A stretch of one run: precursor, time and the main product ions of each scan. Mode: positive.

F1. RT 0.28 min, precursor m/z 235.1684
98.0404 (I=4.2)
115.0730 (I=4.9)
122.8726 (I=11.5)
125.0123 (I=3.0)
153.0982 (I=4.9)
161.0764 (I=10.4)
176.0305 (I=6.3)
177.0504 (I=6.8)
179.0649 (I=22.8)
187.9021 (I=6.1)
189.1947 (I=8.1)
193.0439 (I=11.9)
193.8959 (I=8.9)
199.1548 (I=9.3)
207.1511 (I=11.3)
217.0956 (I=100.0)
217.9351 (I=10.8)
219.2057 (I=3.6)

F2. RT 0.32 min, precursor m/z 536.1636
147.0651 (I=16.2)
149.0447 (I=34.1)
215.1150 (I=4.1)
221.0839 (I=11.4)
223.0624 (I=7.4)
242.2636 (I=3.9)
275.9779 (I=4.0)
281.0506 (I=100.0)
299.0606 (I=46.6)
310.9784 (I=3.9)
320.9273 (I=3.5)
326.9637 (I=9.3)
341.0165 (I=10.9)
343.7076 (I=3.7)
344.9750 (I=13.4)
398.0575 (I=3.6)
415.0360 (I=38.7)
510.7071 (I=4.1)

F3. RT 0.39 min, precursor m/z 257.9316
125.1101 (I=12.2)
136.0893 (I=11.9)
138.9263 (I=21.1)
140.9399 (I=33.2)
175.1798 (I=18.7)
181.0768 (I=20.9)
198.0482 (I=35.4)
205.1151 (I=10.4)
211.2240 (I=19.8)
212.1612 (I=25.9)
215.1440 (I=39.8)
216.8776 (I=71.8)
223.0904 (I=40.2)
229.9276 (I=27.4)
234.8613 (I=18.4)
239.1804 (I=34.3)
240.1650 (I=66.4)
241.2141 (I=100.0)

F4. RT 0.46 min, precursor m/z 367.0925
117.1534 (I=4.6)
233.1703 (I=4.0)
247.2067 (I=3.9)
265.1256 (I=4.1)
269.1150 (I=4.5)
279.1813 (I=5.1)
284.9614 (I=4.2)
307.0472 (I=7.5)
308.1859 (I=3.6)
309.0100 (I=100.0)
309.8489 (I=7.2)
321.3406 (I=4.8)
323.0274 (I=6.0)
326.8349 (I=3.8)
339.2124 (I=6.2)
340.0979 (I=28.7)
349.1303 (I=29.9)
350.0881 (I=6.9)

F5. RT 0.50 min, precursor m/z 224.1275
60.0721 (I=10.5)
95.8597 (I=10.6)
107.9727 (I=25.2)
124.9327 (I=27.7)
135.9063 (I=50.6)
153.0124 (I=14.8)
161.1107 (I=11.4)
165.0292 (I=100.0)
165.9606 (I=14.9)
169.9912 (I=23.9)
178.0286 (I=34.7)
179.0126 (I=19.6)
180.1897 (I=11.7)
184.8640 (I=27.8)
192.0552 (I=11.2)
206.1581 (I=38.6)
207.1505 (I=24.6)
208.0180 (I=15.6)

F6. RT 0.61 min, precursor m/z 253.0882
59.0485 (I=10.2)
122.9070 (I=12.5)
126.9239 (I=5.2)
129.0980 (I=13.6)
169.2209 (I=6.7)
174.9992 (I=11.0)
179.1533 (I=9.6)
181.0543 (I=10.7)
189.0848 (I=6.0)
192.9846 (I=31.1)
194.2133 (I=7.1)
195.0390 (I=15.6)
197.1061 (I=10.7)
209.1390 (I=10.7)
211.1697 (I=21.4)
217.2261 (I=42.7)
225.1765 (I=7.1)
235.1436 (I=100.0)

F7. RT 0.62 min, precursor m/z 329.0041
134.9746 (I=4.0)
146.9433 (I=4.6)
174.8827 (I=12.8)
177.0315 (I=13.2)
187.2051 (I=3.1)
197.0983 (I=3.6)
206.9593 (I=3.2)
209.1508 (I=13.3)
247.0887 (I=4.3)
250.9597 (I=56.4)
252.9016 (I=100.0)
255.2512 (I=5.3)
269.2925 (I=4.5)
283.3178 (I=6.0)
303.1950 (I=3.1)
310.2360 (I=16.8)
311.2059 (I=24.3)

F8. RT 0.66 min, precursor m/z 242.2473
107.0048 (I=11.6)
107.9553 (I=7.8)
140.9552 (I=10.5)
143.1249 (I=7.8)
160.0455 (I=8.6)
162.9009 (I=16.9)
182.2340 (I=24.3)
183.1753 (I=17.3)
197.2246 (I=22.8)
198.0833 (I=27.1)
199.0018 (I=7.3)
200.0058 (I=34.5)
200.8025 (I=21.2)
206.0077 (I=10.7)
212.0078 (I=11.1)
215.9656 (I=21.4)
223.9504 (I=55.7)
225.0479 (I=100.0)

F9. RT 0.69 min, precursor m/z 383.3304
121.0397 (I=5.9)
149.1431 (I=7.8)
163.1173 (I=11.6)
172.1661 (I=6.6)
191.1834 (I=9.7)
223.1748 (I=5.9)
243.1309 (I=6.6)
247.2773 (I=24.7)
255.2762 (I=6.3)
265.0928 (I=13.3)
309.2256 (I=10.6)
322.9618 (I=33.3)
327.1762 (I=24.9)
339.1697 (I=20.0)
340.0843 (I=6.3)
346.0156 (I=6.8)
365.2091 (I=100.0)
366.1533 (I=22.0)

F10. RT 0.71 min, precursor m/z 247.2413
107.9883 (I=24.6)
115.0836 (I=19.7)
121.1184 (I=47.3)
124.1010 (I=71.1)
128.0671 (I=28.3)
128.9417 (I=24.6)
135.1378 (I=36.2)
149.1882 (I=72.3)
165.1457 (I=62.9)
171.1976 (I=39.5)
177.1594 (I=58.6)
191.1978 (I=22.2)
205.0972 (I=60.1)
206.1812 (I=26.6)
219.2131 (I=28.9)
220.0619 (I=17.6)
227.2384 (I=21.2)
229.1417 (I=100.0)

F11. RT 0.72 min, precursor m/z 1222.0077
958.2831 (I=5.2)
1106.3500 (I=5.0)
1136.5188 (I=12.9)
1141.1813 (I=6.4)
1200.4370 (I=3.8)
1222.0116 (I=100.0)

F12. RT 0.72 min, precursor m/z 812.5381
208.0148 (I=20.2)
605.6744 (I=18.3)
606.8164 (I=5.0)
613.7345 (I=6.5)
627.6603 (I=100.0)
629.2878 (I=4.8)
645.5184 (I=8.1)
714.6268 (I=8.4)
715.6208 (I=5.6)
725.6354 (I=9.1)
727.6096 (I=5.0)
751.3647 (I=5.2)
752.3847 (I=4.6)
753.4355 (I=4.6)
768.5096 (I=4.8)
772.3775 (I=5.3)
794.4688 (I=17.6)
795.1964 (I=12.9)

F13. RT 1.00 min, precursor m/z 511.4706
111.0297 (I=10.4)
128.9066 (I=18.7)
280.2140 (I=6.3)
311.2269 (I=100.0)
321.0195 (I=6.1)
329.2868 (I=24.1)
337.2068 (I=5.1)
428.9854 (I=8.6)
430.0022 (I=11.9)
448.9982 (I=7.7)
451.0701 (I=14.8)
453.0951 (I=12.4)
466.9724 (I=14.5)
467.9183 (I=5.7)
489.9907 (I=10.4)
493.0226 (I=36.1)
494.2068 (I=38.8)
503.1005 (I=26.9)

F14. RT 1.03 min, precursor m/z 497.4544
129.0025 (I=48.3)
297.2729 (I=100.0)
311.1893 (I=94.7)
357.3203 (I=18.0)
397.4518 (I=26.8)
410.1913 (I=23.5)
411.9760 (I=48.0)
412.9737 (I=53.2)
415.1187 (I=24.7)
424.0468 (I=19.3)
437.0815 (I=28.6)
445.4410 (I=17.9)
453.0709 (I=29.2)
454.0568 (I=78.3)
461.2965 (I=26.1)
478.8607 (I=72.7)
479.9344 (I=72.6)
489.2766 (I=18.0)

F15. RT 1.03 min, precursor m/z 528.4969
370.4222 (I=18.1)
387.2421 (I=27.3)
397.1183 (I=20.2)
444.2472 (I=24.2)
452.7340 (I=15.7)
467.8560 (I=17.5)
471.0473 (I=17.4)
482.4691 (I=25.8)
483.0991 (I=16.9)
483.9342 (I=20.2)
485.0359 (I=36.3)
492.3859 (I=32.0)
493.2509 (I=23.9)
498.1071 (I=28.1)
499.7251 (I=17.8)
510.6777 (I=100.0)
511.5008 (I=71.8)
512.3594 (I=55.4)

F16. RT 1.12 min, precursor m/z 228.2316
88.0718 (I=20.2)
112.1051 (I=9.9)
115.0329 (I=22.8)
139.0450 (I=27.4)
151.0166 (I=16.8)
164.9628 (I=19.8)
166.0849 (I=18.8)
167.0456 (I=13.5)
170.1695 (I=15.5)
175.1210 (I=34.1)
184.8613 (I=13.6)
187.0312 (I=16.4)
187.9640 (I=12.2)
192.2365 (I=22.4)
193.1528 (I=61.7)
194.2242 (I=11.5)
210.1250 (I=69.2)
211.0853 (I=100.0)

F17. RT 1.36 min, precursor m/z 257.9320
140.0912 (I=21.8)
165.1987 (I=8.1)
169.1599 (I=9.4)
187.0375 (I=11.3)
196.1442 (I=21.0)
197.1795 (I=19.5)
198.0663 (I=16.3)
199.0921 (I=16.9)
213.1240 (I=13.1)
216.9174 (I=74.0)
223.1283 (I=16.9)
228.0124 (I=20.3)
230.9643 (I=19.7)
234.9453 (I=36.9)
239.2866 (I=12.6)
240.2013 (I=49.3)
241.1416 (I=100.0)
249.7526 (I=16.9)

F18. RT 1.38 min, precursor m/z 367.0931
153.0626 (I=7.2)
211.0566 (I=6.2)
227.2035 (I=5.2)
243.2792 (I=10.3)
247.0766 (I=9.0)
250.3101 (I=4.6)
304.9533 (I=4.4)
309.0772 (I=100.0)
310.1024 (I=6.0)
321.8339 (I=5.8)
323.1391 (I=9.3)
324.9420 (I=6.1)
331.3647 (I=8.3)
340.1550 (I=39.6)
341.0039 (I=9.5)
347.1132 (I=8.0)
349.1535 (I=36.0)
350.1772 (I=6.0)

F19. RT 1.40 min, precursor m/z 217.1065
110.9922 (I=4.8)
128.9696 (I=17.8)
133.0705 (I=3.9)
155.0062 (I=100.0)
157.1106 (I=16.3)
158.0007 (I=18.3)
173.0991 (I=91.5)
175.9562 (I=39.5)
189.2239 (I=5.3)
199.0468 (I=50.2)

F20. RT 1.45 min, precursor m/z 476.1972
220.9657 (I=3.6)
369.1286 (I=17.7)
390.9589 (I=3.6)
415.8755 (I=4.1)
431.8911 (I=4.4)
458.0536 (I=16.7)
459.1618 (I=100.0)

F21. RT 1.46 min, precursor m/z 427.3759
111.0226 (I=5.6)
128.9262 (I=14.9)
141.0359 (I=4.4)
185.1682 (I=10.2)
203.1221 (I=5.7)
269.2767 (I=100.0)
287.3022 (I=20.5)
304.0754 (I=4.5)
306.9226 (I=4.1)
315.3512 (I=22.5)
328.9598 (I=5.4)
344.9637 (I=6.8)
366.9887 (I=5.6)
369.0042 (I=6.2)
382.9402 (I=4.5)
404.9469 (I=4.5)
409.1030 (I=13.9)
409.9956 (I=16.2)

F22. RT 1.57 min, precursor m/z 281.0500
123.1163 (I=3.7)
149.0729 (I=8.3)
151.0254 (I=8.4)
166.1334 (I=4.2)
180.2031 (I=4.5)
184.2194 (I=6.5)
189.1927 (I=4.6)
210.2494 (I=5.7)
217.1230 (I=3.4)
221.2449 (I=8.0)
235.2120 (I=8.9)
239.1358 (I=4.8)
246.3003 (I=30.0)
263.1990 (I=100.0)
264.3014 (I=52.4)

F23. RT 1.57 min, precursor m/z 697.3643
305.3474 (I=32.9)
339.9534 (I=27.8)
407.2208 (I=19.9)
457.3872 (I=21.9)
524.2804 (I=14.7)
569.2974 (I=19.2)
571.5161 (I=19.9)
577.1998 (I=19.2)
598.3520 (I=15.8)
612.9272 (I=45.8)
621.8984 (I=21.8)
635.0749 (I=18.8)
652.9916 (I=19.2)
654.0945 (I=50.9)
654.8215 (I=26.4)
671.8344 (I=24.9)
678.8867 (I=91.4)
680.0071 (I=100.0)

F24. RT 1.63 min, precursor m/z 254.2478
135.0287 (I=3.7)
139.1301 (I=6.8)
170.2130 (I=4.1)
177.0539 (I=4.6)
184.2209 (I=4.0)
190.0925 (I=3.8)
195.1982 (I=7.5)
198.2164 (I=5.7)
218.2148 (I=4.1)
219.2782 (I=43.8)
225.9479 (I=3.1)
236.1588 (I=22.4)
237.2815 (I=100.0)

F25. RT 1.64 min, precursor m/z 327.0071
133.0437 (I=6.9)
174.9544 (I=11.9)
244.8327 (I=5.8)
250.9387 (I=100.0)
266.9892 (I=7.9)
290.9736 (I=6.8)
301.0974 (I=3.8)
309.1503 (I=12.7)
309.9400 (I=5.0)

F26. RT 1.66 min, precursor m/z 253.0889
59.0554 (I=11.2)
83.0379 (I=3.4)
95.0388 (I=3.9)
108.0416 (I=4.2)
111.0792 (I=3.2)
127.1115 (I=4.4)
136.9141 (I=5.6)
175.0243 (I=4.3)
177.0160 (I=3.1)
193.1594 (I=20.1)
195.0728 (I=16.6)
196.2238 (I=11.1)
207.2185 (I=21.2)
211.9493 (I=7.7)
217.1380 (I=28.2)
225.1422 (I=8.5)
235.1804 (I=100.0)
236.2463 (I=6.3)

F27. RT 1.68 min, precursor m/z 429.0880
208.9235 (I=4.3)
270.2632 (I=6.1)
271.2291 (I=3.6)
318.8716 (I=33.6)
340.9925 (I=100.0)
359.0109 (I=24.6)
368.8929 (I=3.7)
385.0243 (I=4.8)
410.4912 (I=4.5)

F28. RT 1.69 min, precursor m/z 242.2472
123.0844 (I=13.0)
125.1459 (I=10.2)
127.0900 (I=6.5)
135.0035 (I=6.1)
143.0288 (I=10.6)
151.0545 (I=18.4)
163.0845 (I=21.9)
168.9952 (I=6.3)
183.0460 (I=36.3)
184.1017 (I=8.5)
196.0542 (I=9.2)
197.9364 (I=12.7)
198.9257 (I=5.3)
200.1395 (I=18.7)
201.1530 (I=12.8)
212.1200 (I=6.2)
224.0918 (I=100.0)
225.1643 (I=41.8)

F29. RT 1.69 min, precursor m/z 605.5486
151.1050 (I=22.3)
179.1945 (I=26.1)
247.3041 (I=24.4)
267.1142 (I=33.2)
307.1026 (I=26.3)
466.2711 (I=61.0)
483.5227 (I=28.5)
521.2053 (I=44.6)
523.1247 (I=23.9)
542.1512 (I=38.4)
542.9619 (I=34.1)
560.1055 (I=42.2)
561.0869 (I=88.3)
561.9835 (I=81.4)
569.3730 (I=22.1)
586.8533 (I=100.0)
587.9049 (I=58.2)
588.5696 (I=63.2)

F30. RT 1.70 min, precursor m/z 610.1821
116.8787 (I=7.4)
128.9540 (I=9.6)
221.0839 (I=26.7)
266.9997 (I=14.6)
281.0530 (I=16.8)
285.0120 (I=14.3)
355.0693 (I=100.0)
400.9798 (I=8.5)
415.0371 (I=9.6)
468.7093 (I=6.7)
593.2944 (I=7.5)
605.0909 (I=7.1)

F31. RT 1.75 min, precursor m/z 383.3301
207.0900 (I=6.3)
213.2198 (I=7.1)
247.3130 (I=29.6)
253.2140 (I=12.9)
257.3088 (I=5.8)
284.8421 (I=10.9)
301.0150 (I=15.9)
313.2934 (I=7.5)
322.9442 (I=33.5)
324.1277 (I=6.5)
327.1805 (I=24.8)
338.9773 (I=15.9)
340.1440 (I=11.8)
341.0011 (I=6.9)
346.9899 (I=5.4)
365.2136 (I=100.0)
366.2491 (I=8.5)
367.0516 (I=8.5)

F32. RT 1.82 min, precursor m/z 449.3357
169.0140 (I=20.3)
262.3235 (I=21.6)
307.3781 (I=18.6)
363.8318 (I=33.4)
365.1134 (I=25.3)
367.0287 (I=22.7)
367.7965 (I=25.7)
373.1173 (I=31.0)
388.8862 (I=27.7)
390.3456 (I=29.2)
391.1418 (I=24.6)
396.2247 (I=24.9)
405.0139 (I=45.6)
405.9951 (I=29.6)
412.8364 (I=44.3)
430.8769 (I=100.0)
431.8512 (I=34.4)
433.2340 (I=27.8)

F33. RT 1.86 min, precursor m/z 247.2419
85.0353 (I=9.8)
107.9661 (I=10.1)
121.0804 (I=19.6)
124.1122 (I=87.2)
135.0494 (I=89.4)
149.1480 (I=77.5)
165.2039 (I=12.4)
177.1281 (I=21.9)
179.1826 (I=12.1)
186.1196 (I=7.9)
187.0441 (I=23.1)
188.0965 (I=11.0)
191.2073 (I=38.9)
201.0209 (I=10.8)
203.1014 (I=13.4)
206.1512 (I=9.5)
216.1484 (I=9.1)
229.1975 (I=100.0)

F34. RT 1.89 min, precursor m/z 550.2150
221.0891 (I=36.9)
295.1272 (I=21.4)
369.2585 (I=21.8)
443.0219 (I=16.5)
465.0090 (I=20.2)
466.0283 (I=17.6)
471.3659 (I=8.1)
486.8097 (I=8.5)
487.7146 (I=9.0)
489.9606 (I=10.6)
495.3253 (I=5.3)
506.1275 (I=9.6)
506.8572 (I=5.4)
513.0130 (I=8.6)
517.3359 (I=10.7)
529.9868 (I=6.7)
532.2394 (I=22.7)
533.2546 (I=100.0)

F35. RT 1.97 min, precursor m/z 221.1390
103.9901 (I=6.6)
105.1371 (I=13.1)
121.0530 (I=11.5)
141.0207 (I=7.6)
147.0369 (I=7.1)
160.9896 (I=11.1)
167.8703 (I=6.2)
175.1059 (I=13.7)
179.9935 (I=29.9)
180.9316 (I=8.6)
193.1089 (I=8.3)
203.0856 (I=100.0)

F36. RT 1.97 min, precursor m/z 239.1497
83.0028 (I=8.5)
124.1609 (I=4.9)
125.0698 (I=4.8)
133.0242 (I=62.5)
162.9483 (I=4.2)
177.1651 (I=17.5)
179.1147 (I=8.1)
180.9074 (I=5.8)
182.1834 (I=9.2)
185.1378 (I=7.7)
193.1305 (I=14.8)
197.1659 (I=30.4)
197.8630 (I=29.7)
198.8134 (I=6.3)
203.2013 (I=6.2)
205.1425 (I=6.4)
211.1602 (I=8.5)
221.1501 (I=100.0)

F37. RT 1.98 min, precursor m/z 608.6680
282.0239 (I=17.3)
353.3265 (I=23.4)
371.3759 (I=16.1)
469.0184 (I=25.8)
491.2787 (I=20.0)
495.3011 (I=31.9)
502.3819 (I=19.3)
527.1021 (I=21.8)
552.3428 (I=97.9)
553.1044 (I=21.2)
555.3807 (I=28.4)
564.8578 (I=70.4)
566.7984 (I=25.2)
579.9788 (I=28.3)
586.3071 (I=15.8)
590.7296 (I=69.2)
591.5126 (I=100.0)
592.3870 (I=68.5)

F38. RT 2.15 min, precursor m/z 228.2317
88.0619 (I=7.3)
102.0849 (I=13.1)
109.0109 (I=13.7)
114.1132 (I=17.8)
128.1192 (I=24.3)
130.1063 (I=6.5)
139.0575 (I=17.1)
150.0449 (I=6.9)
151.1455 (I=6.7)
154.0396 (I=7.1)
165.1744 (I=17.3)
168.1992 (I=23.7)
184.0367 (I=21.3)
185.9905 (I=6.0)
192.1903 (I=31.6)
202.8333 (I=7.7)
210.1603 (I=100.0)
211.2339 (I=94.0)

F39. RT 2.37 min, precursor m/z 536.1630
90.8744 (I=4.6)
147.0655 (I=21.6)
149.0448 (I=46.6)
221.0845 (I=10.4)
264.3015 (I=4.1)
281.0504 (I=100.0)
299.0611 (I=51.7)
326.7900 (I=4.5)
326.9655 (I=7.1)
341.0176 (I=14.3)
344.9753 (I=9.8)
359.0225 (I=7.2)
415.0355 (I=39.0)

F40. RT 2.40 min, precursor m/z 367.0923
165.1734 (I=5.7)
282.9291 (I=4.2)
293.2648 (I=6.2)
307.0243 (I=3.7)
309.0887 (I=100.0)
321.1925 (I=3.8)
323.2792 (I=3.2)
340.0843 (I=40.9)
348.6774 (I=6.0)
349.3221 (I=18.8)

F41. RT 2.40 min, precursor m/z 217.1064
111.0457 (I=16.4)
119.1069 (I=3.1)
129.1741 (I=5.9)
143.1512 (I=8.2)
155.0353 (I=69.9)
155.9653 (I=7.9)
157.1522 (I=21.7)
158.0727 (I=11.6)
171.0993 (I=7.2)
173.0654 (I=89.8)
175.0385 (I=5.0)
176.0002 (I=77.8)
179.0890 (I=4.4)
199.0471 (I=100.0)

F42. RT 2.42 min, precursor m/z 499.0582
366.0780 (I=25.8)
383.1513 (I=15.1)
384.1348 (I=13.0)
414.0604 (I=10.4)
414.9569 (I=13.8)
417.0088 (I=25.2)
437.0405 (I=22.7)
438.8994 (I=16.7)
441.0458 (I=28.9)
441.9789 (I=10.1)
455.1638 (I=41.3)
456.1665 (I=19.3)
457.0047 (I=16.9)
468.5050 (I=17.8)
472.9581 (I=12.4)
480.9894 (I=100.0)
482.3298 (I=31.6)
487.4413 (I=16.3)

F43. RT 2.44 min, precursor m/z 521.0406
193.0578 (I=22.8)
327.1023 (I=19.0)
333.1830 (I=17.7)
383.0848 (I=30.9)
422.9684 (I=24.0)
438.8763 (I=33.5)
457.2652 (I=32.5)
460.8455 (I=61.1)
461.6645 (I=24.4)
463.1520 (I=33.2)
476.9884 (I=69.9)
478.2638 (I=20.1)
483.9106 (I=25.4)
502.7192 (I=100.0)
503.4981 (I=64.4)
504.3930 (I=98.0)
505.2513 (I=25.3)
509.9683 (I=30.8)

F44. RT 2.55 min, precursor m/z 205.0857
95.0524 (I=4.3)
109.1161 (I=21.1)
120.9829 (I=11.0)
123.0343 (I=7.4)
145.1264 (I=4.6)
149.1424 (I=33.7)
149.9887 (I=18.1)
163.9190 (I=100.0)
182.1212 (I=4.8)
187.0746 (I=29.7)
187.9245 (I=14.9)

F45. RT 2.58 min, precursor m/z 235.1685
81.0890 (I=5.3)
123.0839 (I=3.2)
131.0835 (I=5.9)
137.1619 (I=9.0)
138.1150 (I=8.8)
146.1044 (I=4.4)
161.1708 (I=4.9)
165.1185 (I=13.2)
173.0141 (I=4.2)
174.9393 (I=12.2)
176.0287 (I=4.0)
189.0918 (I=13.5)
191.2004 (I=6.5)
193.0385 (I=44.5)
193.9241 (I=20.5)
207.1362 (I=7.1)
217.1636 (I=100.0)
217.9019 (I=4.5)

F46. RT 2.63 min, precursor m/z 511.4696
311.3177 (I=43.3)
329.3513 (I=19.0)
335.0752 (I=13.2)
357.9185 (I=13.9)
370.2318 (I=16.1)
380.0607 (I=12.6)
391.2291 (I=52.7)
413.1083 (I=24.1)
451.1996 (I=38.8)
452.0991 (I=19.2)
453.0110 (I=12.5)
467.2092 (I=23.2)
470.0033 (I=13.7)
493.4234 (I=100.0)
494.4147 (I=91.1)
495.3793 (I=18.5)
500.1502 (I=31.8)
503.3693 (I=43.1)

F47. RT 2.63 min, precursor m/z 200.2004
86.0914 (I=3.3)
112.0020 (I=8.3)
122.0827 (I=6.3)
140.0381 (I=16.5)
140.9871 (I=3.9)
142.1303 (I=4.6)
142.8748 (I=3.2)
154.1265 (I=10.5)
157.0413 (I=21.4)
158.0494 (I=27.3)
158.9469 (I=100.0)
159.9253 (I=47.7)
165.0226 (I=73.6)
172.0294 (I=12.6)
182.1192 (I=40.3)
183.1233 (I=84.6)

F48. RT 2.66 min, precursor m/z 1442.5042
478.3197 (I=30.9)
532.4259 (I=28.9)
650.2505 (I=21.4)
836.8380 (I=7.4)
843.7311 (I=6.5)
949.9352 (I=24.4)
1131.1012 (I=19.6)
1185.5658 (I=7.8)
1368.9514 (I=34.4)
1406.8119 (I=4.8)
1422.2147 (I=100.0)
1425.8585 (I=14.4)

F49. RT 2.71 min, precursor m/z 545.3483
386.2213 (I=3.7)
400.2353 (I=3.1)
410.8787 (I=6.7)
425.0454 (I=3.9)
439.3856 (I=4.9)
447.1828 (I=10.2)
457.3153 (I=3.9)
472.8874 (I=4.7)
487.3178 (I=3.0)
503.3142 (I=3.1)
510.2037 (I=5.1)
523.1723 (I=5.2)
527.5547 (I=100.0)
528.4298 (I=17.7)
533.9600 (I=4.0)
534.8432 (I=4.1)
536.7325 (I=30.9)

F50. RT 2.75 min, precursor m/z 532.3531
319.1091 (I=4.5)
375.1718 (I=100.0)
376.1751 (I=17.9)
431.2339 (I=84.6)
432.2374 (I=19.0)
487.2970 (I=31.4)
488.2997 (I=8.6)
532.3548 (I=5.0)

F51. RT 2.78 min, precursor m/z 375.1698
263.0467 (I=45.5)
319.1091 (I=100.0)
375.1720 (I=60.5)

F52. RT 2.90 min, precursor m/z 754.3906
268.0184 (I=100.0)
719.4498 (I=9.5)
736.5392 (I=11.2)
737.4522 (I=32.0)

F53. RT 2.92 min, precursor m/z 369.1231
116.0328 (I=5.7)
116.0702 (I=8.9)
160.0424 (I=44.0)
161.0461 (I=25.9)
162.0383 (I=100.0)
176.0702 (I=8.3)
202.0322 (I=6.5)
203.0813 (I=6.0)
208.0965 (I=8.9)
217.0641 (I=13.7)
218.0672 (I=14.1)
219.0585 (I=41.8)
220.0422 (I=7.0)
222.0369 (I=13.7)
234.0576 (I=6.5)
236.0523 (I=8.0)
336.1089 (I=6.7)
337.1026 (I=28.9)

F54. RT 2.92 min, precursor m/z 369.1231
159.9776 (I=36.5)
160.9886 (I=23.7)
161.9669 (I=100.0)
208.0386 (I=20.1)
209.0228 (I=5.5)
210.0533 (I=5.3)
234.0507 (I=5.8)
336.1682 (I=3.0)
337.1120 (I=22.2)

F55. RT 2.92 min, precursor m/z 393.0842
141.0698 (I=3.0)
151.0154 (I=5.0)
163.0154 (I=11.3)
175.0153 (I=5.1)
239.0466 (I=5.8)
337.0234 (I=100.0)
393.0861 (I=43.8)

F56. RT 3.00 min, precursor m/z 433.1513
215.1201 (I=5.3)
223.0421 (I=4.8)
244.9806 (I=5.6)
279.1180 (I=14.7)
321.0596 (I=18.4)
375.2453 (I=5.7)
376.2584 (I=31.3)
377.2120 (I=100.0)
415.3094 (I=26.4)
416.2974 (I=23.8)

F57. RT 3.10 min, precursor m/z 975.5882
263.0016 (I=6.6)
263.9785 (I=4.7)
319.0536 (I=10.8)
320.0522 (I=8.7)
375.1434 (I=49.0)
376.1251 (I=54.6)
377.1349 (I=20.5)
431.2071 (I=33.7)
432.2112 (I=52.5)
433.2324 (I=21.0)
486.4207 (I=4.2)
487.3079 (I=59.8)
488.2809 (I=100.0)
489.3019 (I=57.1)

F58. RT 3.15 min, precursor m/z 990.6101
284.7308 (I=3.3)
460.4402 (I=3.0)
568.3611 (I=3.7)
629.3775 (I=5.6)
671.7045 (I=4.7)
741.6059 (I=3.3)
764.4868 (I=4.4)
779.6716 (I=4.6)
919.6191 (I=5.9)
935.5396 (I=3.9)
937.5456 (I=10.3)
941.6682 (I=6.6)
946.6379 (I=5.7)
955.5319 (I=10.4)
972.4741 (I=10.6)
973.6833 (I=100.0)

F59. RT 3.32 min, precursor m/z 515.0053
104.9921 (I=27.6)
181.0829 (I=5.0)
186.9950 (I=100.0)
253.1404 (I=7.6)
268.9979 (I=46.5)
272.1772 (I=3.6)
277.1512 (I=3.1)
311.1825 (I=7.6)
325.1628 (I=6.7)
367.2432 (I=7.1)
383.2061 (I=12.7)
391.2265 (I=3.2)
441.2452 (I=13.0)
455.2639 (I=9.0)
471.0207 (I=3.4)
502.0953 (I=3.8)
509.2754 (I=6.2)

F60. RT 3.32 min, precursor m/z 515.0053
239.1864 (I=12.2)
253.1973 (I=18.5)
267.1296 (I=12.4)
295.1908 (I=14.9)
309.2944 (I=12.5)
311.1831 (I=16.2)
325.3114 (I=13.9)
351.1701 (I=19.1)
367.2952 (I=31.8)
383.3300 (I=70.7)
426.1712 (I=12.7)
427.3760 (I=49.4)
433.0480 (I=100.0)
441.3710 (I=79.9)
455.4045 (I=88.2)
457.1453 (I=20.2)
497.2753 (I=20.7)
498.2198 (I=11.3)

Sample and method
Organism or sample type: Homo sapiens
Acquired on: LTQ Orbitrap Velos
Sample: method: lipidomics, positive mode; time: 12 hours; material: Calu-3 2B4 cells; treatment: MERS-CoV expressing RFP infection
Title: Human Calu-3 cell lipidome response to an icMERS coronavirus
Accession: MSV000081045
